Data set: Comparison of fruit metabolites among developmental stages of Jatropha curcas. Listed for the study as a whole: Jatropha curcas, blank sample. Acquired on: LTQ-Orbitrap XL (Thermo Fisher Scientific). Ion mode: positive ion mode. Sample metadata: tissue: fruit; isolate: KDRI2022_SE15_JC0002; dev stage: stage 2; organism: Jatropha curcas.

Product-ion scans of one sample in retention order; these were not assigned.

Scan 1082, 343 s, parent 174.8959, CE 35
x=88.0275; i=10
x=102.0311; i=3
x=116.0614; i=75
x=116.9815; i=4
x=122.0292; i=8
x=130.0192; i=59
x=145.1614; i=4
x=157.0005; i=83
x=158.0934; i=100
x=159.1923; i=8
x=165.0625; i=20
x=165.8356; i=5

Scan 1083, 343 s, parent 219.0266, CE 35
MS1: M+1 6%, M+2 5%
x=133.1010; i=13
x=135.1414; i=5
x=137.1259; i=5
x=144.9930; i=9
x=147.0203; i=5
x=147.9734; i=12
x=149.0883; i=5
x=156.9094; i=9
x=163.0906; i=9
x=174.1115; i=6
x=177.0599; i=10
x=177.8604; i=6
x=189.2253; i=27
x=200.1120; i=22
x=201.1107; i=28
x=202.1487; i=35
x=203.0898; i=100
x=209.2334; i=5

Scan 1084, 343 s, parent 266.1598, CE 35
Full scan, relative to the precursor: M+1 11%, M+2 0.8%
x=81.0290; i=6
x=85.0312; i=11
x=87.0381; i=8
x=97.0090; i=8
x=99.0400; i=23
x=101.1245; i=11
x=102.9172; i=6
x=104.0448; i=100
x=111.0868; i=6
x=117.1463; i=7
x=122.0325; i=54
x=127.1048; i=23
x=141.0813; i=8
x=143.9702; i=28
x=145.0304; i=7
x=153.0747; i=7
x=171.1147; i=10
x=189.0667; i=5

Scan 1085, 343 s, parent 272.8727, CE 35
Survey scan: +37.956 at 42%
x=174.9841; i=100

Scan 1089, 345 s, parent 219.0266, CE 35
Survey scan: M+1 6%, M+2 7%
x=84.0747; i=40
x=121.1367; i=27
x=123.0283; i=15
x=130.1688; i=100
x=133.1649; i=17
x=136.9796; i=15
x=149.1484; i=25
x=161.1361; i=14
x=173.2216; i=14
x=175.1463; i=18
x=177.1586; i=25
x=190.0415; i=21
x=190.9536; i=17
x=192.1337; i=14
x=199.9837; i=93
x=201.0400; i=88
x=202.2349; i=51
x=203.0868; i=89

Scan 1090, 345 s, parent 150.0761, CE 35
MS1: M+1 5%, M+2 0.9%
x=69.0094; i=3
x=86.0802; i=21
x=87.1132; i=9
x=104.0508; i=100
x=105.0509; i=4
x=114.0617; i=9
x=132.0318; i=98
x=133.1555; i=6

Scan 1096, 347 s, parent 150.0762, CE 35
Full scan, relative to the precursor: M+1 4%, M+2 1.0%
x=86.0735; i=19
x=104.0407; i=100
x=105.1089; i=4
x=114.1367; i=9
x=132.0593; i=97
x=133.1679; i=5

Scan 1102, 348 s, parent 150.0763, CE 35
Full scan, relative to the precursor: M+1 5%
x=86.0593; i=16
x=87.0429; i=7
x=104.0453; i=85
x=114.0425; i=7
x=132.0233; i=100
x=133.1119; i=5

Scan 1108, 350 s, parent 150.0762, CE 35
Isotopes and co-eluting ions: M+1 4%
x=86.0919; i=9
x=87.0850; i=4
x=104.0292; i=53
x=114.1132; i=4
x=132.0504; i=100
x=133.0249; i=6

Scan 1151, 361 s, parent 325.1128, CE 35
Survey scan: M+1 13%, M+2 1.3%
x=97.0273; i=7
x=109.0853; i=6
x=126.9765; i=18
x=144.9482; i=48
x=162.9079; i=100
x=252.9629; i=4
x=270.9444; i=44
x=288.1141; i=8
x=288.8857; i=36
x=306.8865; i=9

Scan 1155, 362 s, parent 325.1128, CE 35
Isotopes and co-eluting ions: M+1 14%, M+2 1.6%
x=97.0469; i=5
x=109.1152; i=4
x=127.0812; i=16
x=145.0008; i=43
x=162.9422; i=100
x=252.9507; i=5
x=270.9799; i=38
x=288.2122; i=6
x=288.8576; i=32
x=306.9803; i=4

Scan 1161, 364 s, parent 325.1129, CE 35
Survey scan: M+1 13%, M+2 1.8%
x=97.0339; i=6
x=108.9941; i=5
x=127.0831; i=17
x=144.9742; i=45
x=162.9047; i=100
x=252.8750; i=4
x=270.9938; i=43
x=288.1664; i=6
x=288.9182; i=32
x=307.0049; i=4

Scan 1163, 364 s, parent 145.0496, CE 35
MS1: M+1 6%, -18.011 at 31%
x=75.0115; i=4
x=85.0134; i=9
x=97.0759; i=3
x=99.0252; i=32
x=109.0848; i=4
x=127.0179; i=100

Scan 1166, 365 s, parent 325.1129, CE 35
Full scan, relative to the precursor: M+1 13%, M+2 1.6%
x=97.0805; i=6
x=109.0200; i=5
x=127.0266; i=17
x=144.9790; i=46
x=162.9379; i=100
x=252.9786; i=4
x=270.9237; i=41
x=288.7839; i=44
x=306.8576; i=4

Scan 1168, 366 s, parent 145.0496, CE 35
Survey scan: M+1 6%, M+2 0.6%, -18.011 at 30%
x=69.0786; i=5
x=85.0264; i=37
x=97.0437; i=29
x=99.0417; i=26
x=109.0019; i=10
x=127.0175; i=100
x=128.1142; i=6

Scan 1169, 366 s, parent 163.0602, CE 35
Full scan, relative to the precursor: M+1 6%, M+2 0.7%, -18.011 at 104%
x=81.1028; i=3
x=84.9816; i=9
x=89.0635; i=9
x=107.1162; i=24
x=115.0719; i=3
x=117.0221; i=51
x=126.9766; i=14
x=135.1470; i=17
x=145.0541; i=100
x=146.0594; i=3

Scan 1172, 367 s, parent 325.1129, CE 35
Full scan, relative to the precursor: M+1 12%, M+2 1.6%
x=97.0518; i=6
x=109.0349; i=5
x=127.1239; i=21
x=144.9796; i=50
x=162.9355; i=100
x=246.9359; i=5
x=252.9489; i=9
x=259.0003; i=8
x=270.9393; i=54
x=287.9796; i=7
x=288.8147; i=91
x=307.0335; i=8

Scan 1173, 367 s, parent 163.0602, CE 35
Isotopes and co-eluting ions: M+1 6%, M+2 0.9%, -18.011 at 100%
x=74.0969; i=3
x=84.9914; i=16
x=89.0217; i=5
x=97.0503; i=5
x=100.0218; i=16
x=101.0585; i=6
x=107.1086; i=11
x=116.1322; i=9
x=117.0897; i=35
x=118.0573; i=33
x=127.0082; i=19
x=128.0938; i=11
x=135.0479; i=6
x=144.9991; i=100
x=146.0695; i=52

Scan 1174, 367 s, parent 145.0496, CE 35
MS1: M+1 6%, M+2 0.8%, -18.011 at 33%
x=69.0164; i=4
x=84.9761; i=30
x=96.9839; i=22
x=99.0156; i=25
x=100.1164; i=4
x=109.0817; i=7
x=126.9255; i=100
x=128.0529; i=8

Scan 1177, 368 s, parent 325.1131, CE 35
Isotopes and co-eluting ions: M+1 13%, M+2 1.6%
x=127.0277; i=14
x=145.0537; i=25
x=162.9593; i=45
x=247.0952; i=4
x=252.9177; i=11
x=258.7509; i=15
x=270.9327; i=36
x=288.1231; i=10
x=288.8427; i=100
x=306.9363; i=9

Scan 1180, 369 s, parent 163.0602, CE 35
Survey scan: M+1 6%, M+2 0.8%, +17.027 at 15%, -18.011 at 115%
x=60.0921; i=5
x=74.0434; i=5
x=85.0185; i=17
x=88.9579; i=7
x=97.1005; i=5
x=100.1025; i=22
x=101.1306; i=6
x=103.0053; i=11
x=107.0266; i=14
x=117.0806; i=33
x=118.0459; i=48
x=127.0614; i=15
x=128.0773; i=16
x=135.0579; i=6
x=145.0058; i=100
x=146.1323; i=79

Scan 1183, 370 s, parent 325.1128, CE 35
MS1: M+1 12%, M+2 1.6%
x=127.0701; i=9
x=145.0025; i=16
x=163.1230; i=21
x=247.1010; i=4
x=253.0036; i=10
x=258.8460; i=14
x=271.0134; i=30
x=288.1111; i=18
x=288.8547; i=100
x=307.0854; i=8

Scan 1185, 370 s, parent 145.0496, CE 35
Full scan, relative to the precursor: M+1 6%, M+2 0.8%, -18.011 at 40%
x=82.1182; i=5
x=84.9859; i=22
x=97.0287; i=16
x=98.9847; i=24
x=100.0398; i=13
x=109.0985; i=5
x=126.9438; i=100
x=128.0662; i=29

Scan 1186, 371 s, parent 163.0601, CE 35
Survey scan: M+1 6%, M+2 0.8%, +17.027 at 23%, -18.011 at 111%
x=83.0656; i=4
x=85.0075; i=15
x=89.0699; i=5
x=97.0638; i=5
x=100.0883; i=26
x=101.0766; i=10
x=102.1238; i=13
x=103.0845; i=17
x=107.0462; i=16
x=116.1232; i=10
x=117.0708; i=29
x=118.1292; i=53
x=127.1171; i=17
x=128.1379; i=19
x=135.1151; i=8
x=144.0936; i=23
x=144.9968; i=100
x=146.0888; i=88

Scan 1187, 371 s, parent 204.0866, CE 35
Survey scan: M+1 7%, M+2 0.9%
x=70.0587; i=4
x=102.0717; i=4
x=114.0537; i=48
x=158.0361; i=100
x=186.1087; i=4

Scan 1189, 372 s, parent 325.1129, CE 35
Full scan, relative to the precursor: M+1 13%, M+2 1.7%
x=127.0272; i=9
x=145.0170; i=15
x=163.0679; i=20
x=222.9240; i=3
x=247.0621; i=3
x=253.1295; i=9
x=258.1887; i=4
x=258.9533; i=13
x=270.9570; i=31
x=288.1660; i=19
x=288.8593; i=100
x=307.0398; i=8

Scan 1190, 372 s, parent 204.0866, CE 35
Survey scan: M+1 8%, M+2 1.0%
x=70.0673; i=5
x=102.0567; i=4
x=114.0701; i=50
x=115.0803; i=3
x=158.0669; i=100
x=159.0949; i=9

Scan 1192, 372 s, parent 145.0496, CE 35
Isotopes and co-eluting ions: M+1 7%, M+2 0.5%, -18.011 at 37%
x=82.0553; i=7
x=85.0199; i=18
x=97.0053; i=13
x=98.9633; i=24
x=100.0556; i=19
x=109.0369; i=5
x=126.9624; i=100
x=128.0436; i=33

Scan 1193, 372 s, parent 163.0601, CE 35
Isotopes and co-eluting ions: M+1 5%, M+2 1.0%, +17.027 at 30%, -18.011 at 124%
x=60.0846; i=5
x=81.0670; i=7
x=89.0455; i=17
x=100.9303; i=4
x=107.1222; i=68
x=114.9766; i=4
x=116.9810; i=63
x=119.1532; i=8
x=127.1256; i=12
x=135.0262; i=57
x=145.0306; i=100
x=146.1490; i=3
x=153.9358; i=4

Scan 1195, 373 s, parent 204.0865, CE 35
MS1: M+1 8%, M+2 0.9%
x=102.0733; i=4
x=114.0741; i=48
x=158.0549; i=100
x=159.0873; i=7

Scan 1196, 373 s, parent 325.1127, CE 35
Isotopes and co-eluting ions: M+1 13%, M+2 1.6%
x=127.0639; i=10
x=144.9531; i=17
x=162.8975; i=28
x=217.0063; i=3
x=247.0302; i=4
x=253.0271; i=10
x=258.7876; i=15
x=270.9636; i=35
x=287.9591; i=13
x=288.8239; i=100
x=306.9316; i=9

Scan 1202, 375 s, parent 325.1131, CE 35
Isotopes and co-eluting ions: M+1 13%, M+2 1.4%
x=127.0454; i=10
x=145.0157; i=19
x=162.9761; i=34
x=216.8664; i=3
x=223.0821; i=3
x=247.0126; i=4
x=252.9781; i=11
x=259.0161; i=12
x=271.0215; i=36
x=288.2481; i=25
x=288.8954; i=100
x=306.9316; i=8

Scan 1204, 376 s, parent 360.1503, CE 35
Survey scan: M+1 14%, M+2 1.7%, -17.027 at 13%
x=162.9993; i=7
x=180.0446; i=4
x=288.7872; i=4
x=324.8630; i=100

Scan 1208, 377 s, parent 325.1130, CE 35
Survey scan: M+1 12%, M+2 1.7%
x=127.0315; i=16
x=144.9846; i=29
x=162.9506; i=50
x=223.0878; i=3
x=247.0920; i=4
x=253.1056; i=9
x=258.0142; i=3
x=258.8829; i=15
x=271.1640; i=36
x=287.3046; i=4
x=288.3389; i=32
x=288.9571; i=100
x=307.1758; i=8

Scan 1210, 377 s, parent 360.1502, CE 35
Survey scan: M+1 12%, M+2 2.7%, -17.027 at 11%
x=163.0753; i=6
x=180.1111; i=3
x=289.0072; i=4
x=324.1918; i=13
x=324.9129; i=100
x=342.0719; i=6
x=342.8168; i=13

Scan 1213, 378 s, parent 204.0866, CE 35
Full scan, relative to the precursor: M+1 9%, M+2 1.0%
x=70.0231; i=4
x=102.0409; i=5
x=114.0278; i=53
x=158.0656; i=100
x=159.1099; i=8
x=185.9928; i=3

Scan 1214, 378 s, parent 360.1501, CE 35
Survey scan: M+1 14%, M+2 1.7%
x=162.9117; i=9
x=180.0837; i=5
x=198.0996; i=3
x=288.9135; i=7
x=306.6865; i=3
x=325.0606; i=100
x=342.6678; i=28

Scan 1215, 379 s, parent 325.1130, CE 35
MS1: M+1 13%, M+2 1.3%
x=97.1155; i=3
x=127.0103; i=14
x=144.9624; i=29
x=162.8933; i=51
x=216.9591; i=3
x=247.0267; i=5
x=253.1675; i=8
x=258.1337; i=4
x=258.8793; i=15
x=270.9277; i=41
x=288.1490; i=27
x=288.8885; i=100
x=307.0607; i=10

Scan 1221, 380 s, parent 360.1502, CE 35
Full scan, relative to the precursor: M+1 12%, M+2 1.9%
x=144.9762; i=3
x=162.9631; i=8
x=180.0658; i=5
x=198.0550; i=5
x=288.9883; i=9
x=306.8339; i=6
x=324.3697; i=41
x=324.9909; i=100
x=341.7361; i=5
x=342.6591; i=39

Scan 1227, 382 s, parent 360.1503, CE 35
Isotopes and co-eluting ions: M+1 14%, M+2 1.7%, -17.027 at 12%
x=163.0319; i=7
x=180.0691; i=5
x=198.2015; i=5
x=258.9049; i=3
x=288.3278; i=3
x=289.0185; i=10
x=306.9512; i=8
x=324.1624; i=17
x=324.8952; i=100
x=341.3675; i=3
x=342.7941; i=54

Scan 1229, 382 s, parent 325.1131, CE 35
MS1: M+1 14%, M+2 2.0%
x=97.0342; i=5
x=109.1304; i=3
x=127.1265; i=21
x=144.9432; i=36
x=162.9000; i=55
x=217.0436; i=3
x=223.1035; i=3
x=247.0474; i=7
x=253.0486; i=11
x=258.8923; i=17
x=265.0252; i=4
x=270.9151; i=42
x=279.0268; i=3
x=288.2329; i=28
x=288.8888; i=100
x=306.9172; i=23

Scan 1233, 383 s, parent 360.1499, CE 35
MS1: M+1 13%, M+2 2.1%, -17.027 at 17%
x=145.0935; i=3
x=162.9559; i=6
x=180.0431; i=6
x=198.0567; i=6
x=258.8148; i=4
x=276.9030; i=5
x=288.9384; i=13
x=306.9141; i=9
x=324.2328; i=20
x=324.8672; i=100
x=341.7437; i=8
x=342.7353; i=74

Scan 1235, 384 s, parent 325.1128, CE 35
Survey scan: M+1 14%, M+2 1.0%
x=97.1215; i=5
x=127.0860; i=20
x=145.0294; i=31
x=163.0306; i=44
x=222.9478; i=4
x=246.9998; i=6
x=252.9794; i=12
x=258.8614; i=18
x=270.9807; i=38
x=288.2049; i=25
x=289.0025; i=100
x=306.9355; i=15

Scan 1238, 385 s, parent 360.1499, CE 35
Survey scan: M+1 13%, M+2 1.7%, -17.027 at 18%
x=127.0832; i=3
x=163.1054; i=3
x=180.0544; i=6
x=198.0919; i=5
x=276.8666; i=5
x=288.8747; i=16
x=306.2815; i=4
x=307.0639; i=8
x=323.9635; i=15
x=324.8126; i=100
x=342.1479; i=20
x=342.8441; i=58

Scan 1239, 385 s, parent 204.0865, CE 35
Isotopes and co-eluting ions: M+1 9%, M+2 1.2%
x=70.0999; i=5
x=102.1371; i=5
x=114.0760; i=52
x=115.0882; i=3
x=126.0412; i=4
x=158.0795; i=100
x=159.1246; i=8
x=168.0126; i=6
x=186.0071; i=10

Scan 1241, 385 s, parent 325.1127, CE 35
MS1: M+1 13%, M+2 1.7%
x=97.0941; i=4
x=127.1352; i=16
x=145.0415; i=26
x=162.8991; i=38
x=247.0892; i=4
x=253.0269; i=9
x=258.8696; i=16
x=271.0574; i=30
x=287.3300; i=3
x=288.1397; i=13
x=288.8911; i=100
x=307.0332; i=10

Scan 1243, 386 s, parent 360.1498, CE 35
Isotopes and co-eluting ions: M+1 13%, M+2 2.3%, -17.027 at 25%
x=163.0728; i=4
x=180.0922; i=6
x=198.0591; i=5
x=258.9634; i=3
x=276.8089; i=5
x=288.9801; i=13
x=306.8724; i=11
x=323.3215; i=4
x=324.1056; i=10
x=324.7949; i=100
x=342.0891; i=15
x=342.8505; i=62

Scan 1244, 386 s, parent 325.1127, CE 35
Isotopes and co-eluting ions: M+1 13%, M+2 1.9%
x=97.0573; i=3
x=127.0274; i=15
x=145.0196; i=26
x=162.8787; i=39
x=223.0322; i=4
x=247.0448; i=5
x=252.9883; i=9
x=257.9843; i=4
x=258.8881; i=15
x=270.9548; i=32
x=288.0384; i=14
x=288.8665; i=100
x=307.0460; i=8

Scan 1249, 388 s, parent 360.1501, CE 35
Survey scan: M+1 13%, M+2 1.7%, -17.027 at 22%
x=127.0571; i=3
x=145.0263; i=4
x=162.9196; i=4
x=180.0877; i=6
x=198.0847; i=6
x=259.0984; i=3
x=276.8619; i=5
x=288.9684; i=15
x=306.9010; i=12
x=324.0795; i=23
x=324.8539; i=100
x=342.0276; i=16
x=342.7815; i=71

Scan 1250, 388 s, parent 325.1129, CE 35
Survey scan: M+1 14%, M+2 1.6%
x=97.0272; i=5
x=127.1247; i=19
x=144.9893; i=31
x=163.0124; i=40
x=222.9557; i=3
x=246.9778; i=5
x=253.1426; i=10
x=258.7705; i=20
x=270.9789; i=40
x=288.2341; i=26
x=288.8875; i=100
x=306.8690; i=9

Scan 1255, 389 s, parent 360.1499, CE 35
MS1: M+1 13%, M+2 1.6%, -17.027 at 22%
x=127.0184; i=3
x=145.0790; i=3
x=162.9941; i=5
x=180.0689; i=6
x=198.2317; i=6
x=276.8345; i=4
x=288.9088; i=13
x=306.8291; i=12
x=324.1157; i=28
x=324.9319; i=100
x=341.4012; i=4
x=342.1519; i=14
x=342.8066; i=70

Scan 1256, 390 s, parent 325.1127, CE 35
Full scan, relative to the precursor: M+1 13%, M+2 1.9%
x=97.1181; i=4
x=127.0599; i=21
x=144.9579; i=37
x=163.0889; i=48
x=223.0350; i=3
x=247.0105; i=5
x=252.9641; i=11
x=258.8841; i=19
x=270.9736; i=41
x=288.2848; i=33
x=288.9221; i=100
x=307.0610; i=10

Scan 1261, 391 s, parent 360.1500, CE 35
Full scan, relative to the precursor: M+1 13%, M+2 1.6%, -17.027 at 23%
x=163.0744; i=4
x=180.0921; i=5
x=198.1434; i=5
x=258.9489; i=3
x=276.8079; i=5
x=289.0555; i=13
x=306.8900; i=9
x=323.9282; i=13
x=324.7926; i=100
x=341.9350; i=11
x=342.7694; i=69

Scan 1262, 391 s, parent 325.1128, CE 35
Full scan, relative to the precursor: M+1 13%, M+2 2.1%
x=97.0699; i=5
x=127.0617; i=24
x=144.9566; i=38
x=162.9060; i=69
x=246.9984; i=5
x=252.9920; i=11
x=258.3248; i=9
x=259.0108; i=10
x=271.0253; i=45
x=288.2763; i=34
x=288.9553; i=100
x=306.9248; i=12

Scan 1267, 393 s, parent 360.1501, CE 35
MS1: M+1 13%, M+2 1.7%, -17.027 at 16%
x=144.9416; i=4
x=163.0428; i=4
x=180.0477; i=6
x=198.0739; i=7
x=258.9929; i=4
x=276.8261; i=5
x=288.9007; i=13
x=306.8962; i=11
x=324.2839; i=43
x=324.9032; i=100
x=341.3316; i=4
x=342.7065; i=95

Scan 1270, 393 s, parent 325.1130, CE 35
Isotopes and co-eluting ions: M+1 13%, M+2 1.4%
x=97.0683; i=8
x=109.1345; i=5
x=127.1137; i=30
x=145.0491; i=56
x=162.9832; i=96
x=246.9296; i=7
x=252.9970; i=12
x=258.7735; i=21
x=271.1216; i=47
x=288.2621; i=33
x=288.9530; i=100
x=306.3156; i=3
x=307.0173; i=13

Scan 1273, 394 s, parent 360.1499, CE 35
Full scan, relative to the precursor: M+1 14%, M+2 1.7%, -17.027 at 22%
x=162.9428; i=5
x=180.0459; i=6
x=198.0950; i=6
x=276.8427; i=5
x=289.0445; i=11
x=306.8469; i=11
x=324.0987; i=25
x=324.9510; i=100
x=341.9825; i=17
x=342.8228; i=71

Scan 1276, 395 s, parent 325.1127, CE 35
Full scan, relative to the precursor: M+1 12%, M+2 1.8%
x=97.0568; i=7
x=109.0609; i=5
x=112.0625; i=5
x=127.0477; i=28
x=145.1230; i=47
x=162.9697; i=100
x=246.9819; i=5
x=253.1414; i=7
x=258.2183; i=4
x=258.9008; i=11
x=271.0835; i=46
x=288.1580; i=16
x=288.9183; i=99
x=306.9036; i=13

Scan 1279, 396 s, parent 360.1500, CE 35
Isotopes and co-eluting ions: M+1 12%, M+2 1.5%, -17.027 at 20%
x=163.0196; i=4
x=180.0473; i=5
x=198.0974; i=3
x=289.0609; i=9
x=306.6843; i=9
x=324.0061; i=16
x=324.8478; i=100
x=341.9065; i=11
x=342.7277; i=66

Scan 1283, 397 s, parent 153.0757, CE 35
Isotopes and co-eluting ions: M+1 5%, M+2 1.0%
x=69.0470; i=7
x=93.0556; i=4
x=107.0623; i=5
x=111.0640; i=6
x=116.9353; i=69
x=125.0706; i=10
x=129.8484; i=6
x=135.0294; i=100

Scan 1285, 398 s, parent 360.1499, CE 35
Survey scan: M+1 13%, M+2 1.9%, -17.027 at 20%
x=162.8634; i=5
x=180.1021; i=5
x=198.1859; i=5
x=276.8587; i=3
x=288.8841; i=9
x=306.7597; i=8
x=324.2137; i=24
x=324.9259; i=100
x=341.1136; i=4
x=342.0019; i=15
x=342.7585; i=79

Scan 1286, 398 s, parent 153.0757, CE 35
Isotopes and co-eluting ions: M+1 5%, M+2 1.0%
x=69.0158; i=12
x=87.0235; i=9
x=99.1019; i=14
x=111.1500; i=3
x=117.0445; i=100
x=134.9273; i=98

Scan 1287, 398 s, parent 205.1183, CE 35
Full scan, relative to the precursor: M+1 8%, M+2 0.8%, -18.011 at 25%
x=126.0689; i=3
x=158.0522; i=3
x=168.0135; i=6
x=186.2286; i=15
x=187.1581; i=100

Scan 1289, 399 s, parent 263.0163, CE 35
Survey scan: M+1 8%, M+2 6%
x=134.0034; i=7
x=148.1635; i=5
x=171.1077; i=14
x=184.9599; i=10
x=199.0721; i=28
x=203.1043; i=8
x=217.0928; i=54
x=227.0585; i=23
x=228.0700; i=16
x=245.0280; i=100
x=245.9043; i=3

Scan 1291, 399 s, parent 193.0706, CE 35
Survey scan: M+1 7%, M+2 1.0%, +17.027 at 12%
x=129.0177; i=7
x=139.0523; i=6
x=146.9317; i=100
x=156.9357; i=78
x=164.8599; i=5
x=175.1110; i=10

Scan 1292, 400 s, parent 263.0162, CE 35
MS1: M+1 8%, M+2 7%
x=116.0413; i=8
x=129.9401; i=4
x=134.1077; i=4
x=147.1336; i=9
x=148.1949; i=8
x=171.1487; i=7
x=173.1231; i=4
x=175.1860; i=4
x=185.0769; i=11
x=199.1655; i=16
x=203.1002; i=7
x=214.9274; i=6
x=216.9791; i=59
x=220.9252; i=6
x=226.8798; i=30
x=228.0305; i=21
x=244.9844; i=100
x=246.0135; i=8

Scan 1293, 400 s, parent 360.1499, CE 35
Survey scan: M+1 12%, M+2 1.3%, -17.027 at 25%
x=180.0731; i=4
x=198.1460; i=4
x=289.0148; i=7
x=306.9650; i=4
x=324.0027; i=10
x=324.8435; i=100
x=340.9850; i=3
x=342.0915; i=25
x=342.8094; i=65

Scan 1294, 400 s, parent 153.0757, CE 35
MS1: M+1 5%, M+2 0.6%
x=69.0987; i=13
x=87.1061; i=10
x=99.0227; i=13
x=111.1195; i=4
x=112.1514; i=3
x=116.9826; i=100
x=125.1433; i=4
x=135.0793; i=86
x=136.1327; i=3

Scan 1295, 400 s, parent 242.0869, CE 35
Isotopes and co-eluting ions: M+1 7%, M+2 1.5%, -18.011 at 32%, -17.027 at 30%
x=188.9363; i=19
x=205.9534; i=3
x=206.8221; i=15
x=224.0535; i=100
x=224.8924; i=31

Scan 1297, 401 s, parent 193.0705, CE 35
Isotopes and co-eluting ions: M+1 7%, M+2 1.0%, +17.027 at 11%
x=129.0179; i=6
x=139.1009; i=7
x=146.9986; i=100
x=156.9660; i=79
x=175.0249; i=12

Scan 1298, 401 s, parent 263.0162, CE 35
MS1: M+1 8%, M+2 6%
x=115.9717; i=4
x=134.0272; i=4
x=135.1533; i=6
x=147.1864; i=12
x=148.1946; i=7
x=171.1362; i=14
x=173.1578; i=5
x=199.1294; i=33
x=203.0182; i=5
x=217.0733; i=100
x=218.0443; i=5
x=221.0116; i=11
x=227.0328; i=21
x=228.0661; i=17
x=243.1942; i=4
x=244.0972; i=15
x=245.1045; i=89
x=246.2044; i=16

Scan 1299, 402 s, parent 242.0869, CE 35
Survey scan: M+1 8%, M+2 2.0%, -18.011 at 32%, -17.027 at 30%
x=188.9682; i=24
x=206.9474; i=16
x=223.9486; i=100
x=224.8893; i=43

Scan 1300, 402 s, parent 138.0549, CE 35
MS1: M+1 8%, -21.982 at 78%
x=67.0877; i=12
x=81.1001; i=11
x=83.0761; i=10
x=92.0433; i=17
x=93.1182; i=8
x=94.1082; i=21
x=95.0930; i=70
x=96.0099; i=6
x=97.0465; i=3
x=100.9921; i=48
x=109.1427; i=8
x=110.9899; i=80
x=118.9744; i=100
x=120.0430; i=20
x=120.9996; i=27

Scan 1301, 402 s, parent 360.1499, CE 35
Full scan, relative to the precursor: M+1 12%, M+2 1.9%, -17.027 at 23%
x=163.1105; i=3
x=180.1309; i=4
x=288.9241; i=7
x=306.7504; i=5
x=324.8160; i=100
x=342.7163; i=71
